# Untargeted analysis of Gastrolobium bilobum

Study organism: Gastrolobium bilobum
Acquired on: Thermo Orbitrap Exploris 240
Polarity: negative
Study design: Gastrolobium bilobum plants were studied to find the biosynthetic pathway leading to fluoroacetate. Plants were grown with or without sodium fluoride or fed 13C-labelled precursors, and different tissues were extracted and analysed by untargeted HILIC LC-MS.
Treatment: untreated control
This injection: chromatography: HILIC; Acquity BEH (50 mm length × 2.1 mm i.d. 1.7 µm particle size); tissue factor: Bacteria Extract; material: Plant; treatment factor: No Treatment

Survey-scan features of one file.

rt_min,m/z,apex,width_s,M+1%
1.77,242.9997,5.2e4,6,-
1.77,237.8711,3.3e4,2,-
1.77,324.8901,2.4e4,3,-
1.78,242.9434,8.2e4,12,-
1.78,170.9443,7.8e4,12,-
1.78,296.9407,7.6e4,6,-
1.78,240.9453,6.3e4,8,-
1.78,196.9943,6.5e4,8,-
1.78,421.8832,3.0e4,4,-
1.79,173.9575,9.3e4,9,-
1.79,247.9600,6.0e4,10,-
1.79,278.9303,1.2e5,7,-
1.79,384.8621,1.1e5,10,-
1.79,154.9474,8.5e4,10,-
1.79,84.9908,2.7e4,2,-
1.80,200.9528,8.7e4,9,-
1.80,444.9075,2.6e4,2,-
1.80,114.9341,2.2e4,2,-
1.80,174.9541,1.2e5,10,-
1.80,220.9596,1.2e5,9,-
1.80,91.0238,5.6e4,1,-
1.80,371.9010,2.9e4,4,-
1.81,310.9021,5.6e4,8,-
1.81,318.8721,3.7e4,11,-
1.81,230.9984,3.6e4,6,-
1.81,327.9061,3.5e4,8,-
1.81,232.9442,3.1e4,2,-
1.81,280.9831,2.8e4,2,-
1.81,520.8356,2.2e4,2,-
1.81,145.0507,4.9e4,3,-
1.81,376.9202,4.2e4,9,-
1.81,122.9756,2.4e4,4,-
1.81,374.9066,1.2e5,9,-
1.81,296.9814,5.8e4,15,-
1.81,452.8496,4.1e4,10,-
1.81,353.8958,3.3e4,8,-
1.81,411.8814,2.8e4,4,-
1.81,260.9164,2.8e4,8,-
1.82,219.9629,9.2e4,7,-
1.82,392.8952,6.5e4,6,-
1.82,194.9886,6.0e4,8,-
1.82,234.7614,6.0e4,6,-
1.82,300.9119,5.2e4,5,-
1.82,296.8904,4.3e4,9,-
1.82,254.9266,3.4e4,5,-
1.82,184.9929,2.0e4,2,-
1.83,226.8013,6.1e4,8,-
1.83,230.7663,4.5e4,7,-
1.83,259.9188,2.5e4,2,-
1.83,239.8713,2.1e4,2,-
1.83,308.9162,6.3e4,12,-
1.83,390.8807,4.1e4,5,-
1.84,232.7638,7.2e4,3,-
1.84,112.9804,4.8e4,3,-
1.84,443.8654,4.6e4,8,-
1.84,174.0020,3.9e4,9,-
1.84,458.8683,3.6e4,7,-
1.84,176.8173,3.4e4,5,-
1.84,210.9836,2.7e4,3,-
1.84,228.0336,6.5e4,1,-
1.84,472.8337,4.4e4,9,-
1.84,159.8694,3.5e4,8,-
1.84,215.0330,3.2e4,4,-
1.84,255.8804,2.9e4,1,-
1.85,84.9907,3.3e4,4,-
1.85,225.7959,1.9e4,2,-
1.85,318.9799,9.2e4,21,-
1.85,333.9382,6.9e4,10,-
1.85,168.9894,6.6e4,19,-
1.85,375.8777,4.3e4,10,-
1.85,182.9780,3.1e4,2,-
1.85,396.8923,4.2e4,9,-
1.85,446.9059,4.1e4,7,-
1.85,162.9780,3.6e4,5,-
1.85,421.8836,2.9e4,3,-
1.86,256.9581,1.2e5,2,-
1.86,220.0575,1.0e5,1,-
1.86,356.9404,6.0e4,8,-
1.86,378.9182,4.7e4,11,-
1.86,490.8993,4.4e4,5,-
1.86,411.8814,3.8e4,2,-
1.86,236.8305,3.1e4,11,-
1.86,254.9603,1.2e5,2,-
1.86,195.0355,1.1e5,1,-
1.86,174.9558,8.7e4,2,-
1.86,271.0545,8.2e4,1,-
1.86,478.8517,5.8e4,6,-
1.86,376.9041,4.3e4,9,-
1.86,328.9041,4.0e4,10,-
1.86,520.8371,3.2e4,2,-
1.86,161.0456,2.8e4,4,-
1.87,157.8720,1.2e5,11,-
1.87,244.9854,9.6e4,12,-
1.87,224.8035,8.6e4,8,-
1.87,227.0600,5.6e4,2,-
1.87,254.9265,3.7e4,3,-
1.87,89.9411,2.2e4,1,-
1.87,410.8645,9.2e4,8,-
1.87,138.8601,8.5e4,11,-
1.87,265.9507,6.4e4,8,-
1.87,178.8152,4.7e4,6,-
1.87,424.9278,4.7e4,5,-
1.87,386.8593,4.1e4,12,-
1.87,348.8961,3.4e4,2,-
1.87,100.9048,3.3e4,3,-
1.87,233.9305,3.2e4,2,-
1.87,184.9844,2.7e4,5,-
1.88,188.9331,5.5e4,8,-
1.88,546.8394,3.9e4,8,-
1.88,463.8807,2.9e4,3,-
1.88,442.8940,7.8e4,8,-
1.88,223.7982,3.7e4,5,-
1.88,125.8999,3.7e4,7,-
1.88,232.9443,3.5e4,3,-
1.88,294.9822,3.2e4,3,-
1.88,182.9780,2.7e4,3,-
1.88,166.9937,2.4e4,4,-
1.89,598.8531,6.9e4,4,-
1.89,324.9080,4.2e4,9,-
1.89,386.9397,5.3e4,3,-
1.89,401.9258,5.2e4,8,-
1.89,558.8864,4.7e4,4,-
1.89,318.9523,4.6e4,5,-
1.89,142.8966,4.1e4,2,-
1.89,439.8890,2.2e4,3,-
1.90,536.8840,1.1e5,4,-
1.90,385.9388,1.1e5,4,-
1.90,234.8324,7.2e4,5,-
1.90,230.9698,6.2e4,3,-
1.90,510.8812,5.2e4,5,-
1.90,646.8561,4.5e4,1,-
1.90,469.9138,3.7e4,2,-
1.90,98.9067,1.0e5,2,-
1.90,604.8716,1.0e5,2,-
1.90,68.9958,7.7e4,3,-
1.90,672.8605,4.6e4,2,-
1.90,219.0147,2.2e4,3,-
1.91,123.9021,6.3e4,9,-
1.91,664.8726,5.2e4,3,-
1.91,179.0561,3.7e4,2,-
1.91,641.8796,3.0e4,2,-
1.91,657.3865,6.2e4,2,87
1.91,698.8656,6.0e4,2,-
1.91,766.8530,5.6e4,1,-
1.91,800.8472,4.8e4,1,-
1.91,732.8590,4.6e4,1,-
1.92,860.8475,1.1e5,2,-
1.92,759.3679,7.4e4,1,-
1.92,232.9867,5.4e4,2,-
1.92,50.3251,5.0e4,3,-
1.92,826.8536,1.3e5,2,-
1.92,682.8916,7.3e4,2,-
1.92,436.9487,6.5e4,2,-
1.92,691.3804,4.7e4,2,-
1.92,861.3497,3.4e4,1,-
1.92,57.8794,3.0e4,2,-
1.93,894.8404,4.9e4,1,-
1.93,648.8979,3.0e4,1,-
1.93,102.0196,2.6e4,3,-
1.93,97.0119,9.4e4,2,-
1.93,750.8793,3.0e4,1,-
1.94,368.9614,8.3e4,2,-
1.94,141.0670,3.6e4,1,-
1.94,170.0571,6.8e4,3,-
1.94,611.9528,6.7e4,1,-
1.94,543.9658,9.4e4,1,-
1.94,184.0229,7.3e4,1,-
1.95,168.9893,4.8e4,5,-
1.95,371.9409,4.0e4,2,-
1.95,128.0353,1.0e5,2,-
1.95,213.0130,8.4e4,1,-
1.95,264.0102,6.3e4,1,-
1.95,399.9852,4.8e4,1,-
1.95,238.0445,4.0e4,2,-
1.95,210.9837,3.2e4,3,-
1.96,331.9980,7.5e4,1,-
1.96,172.9579,6.8e4,17,-
1.96,469.9132,3.9e4,3,-
1.96,98.9720,3.7e4,7,-
1.96,194.9886,3.5e4,24,-
1.96,308.9162,3.8e4,6,-
1.96,84.9908,3.2e4,9,-
1.97,265.9507,5.1e4,12,-
1.97,68.0142,3.2e4,6,-
1.97,376.9036,2.4e4,4,-
1.97,157.0117,4.2e4,7,-
1.97,328.9045,2.1e4,3,-
1.98,157.8719,1.1e5,12,-
1.98,306.9192,8.9e4,7,-
1.98,598.8528,6.1e4,3,-
1.98,226.8012,5.1e4,7,-
1.98,442.8939,5.0e4,12,-
1.98,396.8923,3.6e4,3,-
1.98,578.8693,3.0e4,3,-
1.98,553.8301,2.3e4,2,-
1.99,530.8657,9.1e4,9,-
1.99,264.9344,5.7e4,14,-
1.99,248.8872,2.4e4,2,-
1.99,332.9219,8.3e4,12,-
1.99,227.0598,7.0e4,2,-
